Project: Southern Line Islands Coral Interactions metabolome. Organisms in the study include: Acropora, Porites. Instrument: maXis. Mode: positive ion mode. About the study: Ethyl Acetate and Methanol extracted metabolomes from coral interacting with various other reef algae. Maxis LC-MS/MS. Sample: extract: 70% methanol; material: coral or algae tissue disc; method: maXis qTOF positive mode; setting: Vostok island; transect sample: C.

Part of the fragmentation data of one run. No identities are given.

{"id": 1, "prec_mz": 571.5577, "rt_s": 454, "mz": [165.095, 147.078, 339.318, 364.994, 181.156, 307.345, 276.288, 437.411, 291.353, 568.483], "intensity": [100, 92, 21, 21, 20, 19, 19, 19, 19, 19]}

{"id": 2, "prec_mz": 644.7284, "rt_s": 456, "mz": [644.729, 341.321, 295.277, 229.204, 553.416, 563.440, 361.333, 465.902, 362.432, 360.419], "intensity": [100, 44, 30, 29, 26, 26, 25, 25, 25, 24]}

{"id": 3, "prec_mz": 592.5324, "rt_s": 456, "mz": [478.532, 389.407, 309.379, 239.235, 155.078, 405.478, 460.516, 486.490, 479.543, 321.272], "intensity": [100, 72, 57, 56, 53, 49, 49, 48, 45, 44]}

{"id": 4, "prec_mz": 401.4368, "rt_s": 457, "mz": [399.475, 167.104, 321.717, 126.115, 124.104, 201.128, 123.130, 158.174, 213.011, 241.104], "intensity": [100, 35, 32, 30, 28, 28, 26, 25, 25, 25]}

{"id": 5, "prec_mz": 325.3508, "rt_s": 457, "mz": [119.136, 133.169, 231.064, 120.138, 155.135, 189.979, 246.969, 135.120, 177.133, 197.162], "intensity": [100, 48, 44, 43, 43, 42, 41, 40, 40, 39]}

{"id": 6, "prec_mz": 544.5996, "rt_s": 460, "mz": [485.506, 235.234, 486.503, 352.852, 451.688, 264.136, 441.475, 276.304, 363.092, 479.513], "intensity": [100, 27, 21, 18, 17, 15, 15, 14, 14, 14]}

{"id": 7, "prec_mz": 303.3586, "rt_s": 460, "mz": [184.149, 163.020, 113.112, 175.228, 129.130, 141.157, 173.202, 91.091, 190.182, 128.004], "intensity": [100, 64, 51, 48, 47, 47, 46, 45, 45, 44]}

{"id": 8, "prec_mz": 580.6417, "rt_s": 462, "mz": [174.183, 117.139, 292.274, 389.310, 253.252, 309.309, 580.641, 578.694, 183.203, 145.158], "intensity": [100, 31, 28, 27, 26, 26, 26, 26, 25, 24]}

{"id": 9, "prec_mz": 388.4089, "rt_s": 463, "mz": [341.325, 276.235, 149.157, 262.283, 388.407, 386.459, 347.058, 230.197, 303.369, 194.205], "intensity": [100, 78, 51, 44, 40, 38, 37, 36, 35, 34]}

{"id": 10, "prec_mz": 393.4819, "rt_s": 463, "mz": [276.309, 262.286, 290.332, 179.207, 164.174, 136.137, 171.014, 285.337, 163.145, 117.114], "intensity": [100, 75, 57, 44, 43, 43, 41, 37, 36, 35]}

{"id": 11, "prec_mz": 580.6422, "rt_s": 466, "mz": [174.186, 580.635, 511.422, 254.190, 211.242, 476.579, 294.296, 405.254, 415.362, 355.366], "intensity": [100, 49, 34, 33, 26, 26, 22, 22, 20, 20]}

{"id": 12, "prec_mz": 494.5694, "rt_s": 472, "mz": [476.553, 492.538, 88.028, 99.028, 193.161, 276.288, 437.365, 175.207, 207.217, 135.175], "intensity": [100, 72, 70, 70, 70, 70, 70, 69, 69, 68]}

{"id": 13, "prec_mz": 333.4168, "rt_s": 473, "mz": [224.222, 121.118, 331.353, 296.191, 259.732, 135.166, 161.087, 261.178, 103.120, 133.152], "intensity": [100, 19, 19, 19, 18, 18, 17, 17, 15, 15]}

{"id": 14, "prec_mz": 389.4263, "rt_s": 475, "mz": [389.421, 164.112, 144.098, 331.387, 211.182, 175.086, 291.237, 124.062, 277.251, 135.113], "intensity": [100, 30, 26, 26, 25, 24, 24, 23, 23, 23]}

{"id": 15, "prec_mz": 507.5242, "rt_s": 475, "mz": [505.541, 490.499, 484.924, 336.328, 489.505, 445.714, 163.020, 163.054, 197.131, 488.538], "intensity": [100, 80, 66, 63, 63, 62, 61, 61, 60, 60]}

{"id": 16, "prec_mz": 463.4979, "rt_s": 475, "mz": [463.495, 461.555, 461.514, 385.456, 255.111, 156.146, 461.452, 136.179, 123.038, 312.292], "intensity": [100, 57, 43, 36, 34, 33, 33, 31, 30, 30]}

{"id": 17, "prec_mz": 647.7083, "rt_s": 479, "mz": [343.339, 361.355, 344.342, 327.357, 348.346, 362.358, 374.463, 345.343, 343.268, 523.753], "intensity": [100, 35, 26, 17, 10, 7, 7, 7, 6, 6]}

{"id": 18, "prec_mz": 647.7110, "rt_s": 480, "mz": [343.339, 344.340, 361.356, 327.354, 362.356, 349.365, 647.704, 294.795, 565.525, 305.265], "intensity": [100, 78, 22, 13, 13, 13, 12, 11, 11, 10]}

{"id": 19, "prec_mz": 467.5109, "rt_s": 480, "mz": [109.148, 141.055, 353.411, 465.449, 317.126, 192.221, 115.128, 225.208, 243.211, 287.219], "intensity": [100, 82, 64, 56, 43, 42, 40, 40, 39, 39]}

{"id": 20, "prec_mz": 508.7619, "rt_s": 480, "mz": [508.760, 137.115, 125.057, 506.542, 321.283, 489.499, 174.213, 119.137, 341.386, 94.111], "intensity": [100, 23, 19, 19, 18, 18, 16, 16, 15, 15]}

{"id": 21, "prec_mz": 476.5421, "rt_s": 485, "mz": [343.337, 361.357, 344.343, 305.375, 363.380, 367.326, 221.245, 223.264, 327.363, 173.200], "intensity": [100, 41, 30, 19, 13, 12, 12, 10, 10, 9]}

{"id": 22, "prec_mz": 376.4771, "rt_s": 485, "mz": [371.384, 329.353, 195.208, 208.227, 303.317, 235.204, 361.349, 176.189, 362.355, 121.120], "intensity": [100, 98, 73, 67, 65, 62, 62, 56, 56, 54]}

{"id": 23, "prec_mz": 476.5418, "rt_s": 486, "mz": [476.545, 343.339, 116.102, 205.171, 195.199, 235.274, 298.236, 219.152, 250.765, 310.806], "intensity": [100, 73, 58, 56, 53, 53, 53, 52, 51, 50]}

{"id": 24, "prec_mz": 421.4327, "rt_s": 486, "mz": [419.454, 155.167, 123.095, 333.365, 95.123, 293.041, 145.166, 373.982, 236.249, 193.161], "intensity": [100, 58, 35, 35, 34, 33, 32, 32, 31, 29]}

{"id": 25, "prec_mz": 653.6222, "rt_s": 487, "mz": [653.620, 575.552, 636.599, 353.372, 635.606, 594.573, 408.675, 609.627, 253.252, 552.316], "intensity": [100, 62, 42, 41, 39, 29, 28, 27, 27, 26]}

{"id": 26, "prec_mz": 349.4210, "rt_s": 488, "mz": [123.130, 219.268, 107.130, 293.333, 191.146, 167.176, 193.183, 331.402, 343.360, 124.136], "intensity": [100, 58, 30, 29, 26, 26, 25, 25, 25, 24]}

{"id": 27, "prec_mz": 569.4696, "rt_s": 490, "mz": [569.465, 448.487, 175.218, 203.200, 305.269, 136.133, 553.463, 218.216, 413.340, 142.999], "intensity": [100, 49, 46, 45, 43, 42, 42, 41, 41, 39]}

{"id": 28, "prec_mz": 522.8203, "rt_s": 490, "mz": [522.816, 352.374, 255.280, 307.353, 463.397, 240.203, 333.376, 519.670, 151.174, 177.207], "intensity": [100, 18, 16, 15, 15, 14, 14, 14, 13, 13]}

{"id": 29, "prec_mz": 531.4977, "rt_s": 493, "mz": [119.133, 242.249, 263.238, 447.177, 235.251, 487.540, 283.025, 120.140, 233.254, 379.185], "intensity": [100, 29, 29, 27, 25, 25, 24, 24, 23, 23]}

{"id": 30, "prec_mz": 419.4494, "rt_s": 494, "mz": [419.449, 153.120, 190.138, 403.461, 318.318, 111.127, 361.334, 223.217, 110.149, 177.181], "intensity": [100, 85, 43, 43, 42, 41, 41, 40, 39, 39]}
